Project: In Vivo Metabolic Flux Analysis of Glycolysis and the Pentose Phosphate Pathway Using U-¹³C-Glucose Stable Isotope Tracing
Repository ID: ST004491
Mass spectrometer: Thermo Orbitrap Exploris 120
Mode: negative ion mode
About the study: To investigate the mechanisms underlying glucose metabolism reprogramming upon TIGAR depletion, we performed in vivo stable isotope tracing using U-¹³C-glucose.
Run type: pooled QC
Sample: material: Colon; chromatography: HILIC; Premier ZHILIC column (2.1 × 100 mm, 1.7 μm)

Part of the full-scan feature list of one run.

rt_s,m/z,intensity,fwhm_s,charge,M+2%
202,154.0625,4.2e4,5,-,-
202,275.9816,4.2e4,3,-,-
202,265.0737,3.9e4,4,-,-
202,310.7032,3.8e4,2,-,-
202,310.8858,3.8e4,4,-,-
202,240.0048,3.8e4,9,-,-
202,150.0490,3.7e4,4,-,-
202,282.9348,3.6e4,3,-,-
202,360.9706,3.5e4,4,-,-
202,199.0724,3.4e4,4,-,-
202,156.8717,3.3e4,4,-,-
202,165.8492,3.3e4,5,-,-
202,386.1203,3.2e4,1,-,-
202,277.7314,3.2e4,1,-,-
202,327.0777,3.2e4,3,-,-
202,205.0528,3.2e4,4,-,-
202,177.8952,3.1e4,3,-,-
202,289.1041,3.1e4,2,-,-
202,286.1883,3.1e4,1,-,-
202,238.7958,3.1e4,4,-,-
202,291.0662,3.0e4,2,-,-
202,238.8701,3.0e4,29,-,-
202,172.0252,3.0e4,2,-,-
202,274.0568,3.0e4,3,-,-
202,242.7902,3.0e4,3,-,-
202,283.0483,2.9e4,2,-,-
202,226.0834,2.8e4,3,-,-
202,291.0905,2.8e4,6,-,-
202,174.0410,2.8e4,8,-,-
202,221.0307,2.7e4,5,-,-
202,385.0978,2.7e4,2,-,-
202,191.8581,3.0e5,3,-,-
202,231.0986,2.8e5,2,-,-
202,159.9055,2.5e5,3,-,-
202,210.8423,2.4e5,2,-,-
202,268.8009,2.2e5,2,-,-
202,221.0666,2.0e5,5,1,-
202,152.8837,2.0e5,2,-,-
202,208.8453,1.7e5,3,-,-
202,192.9115,1.6e5,2,-,-
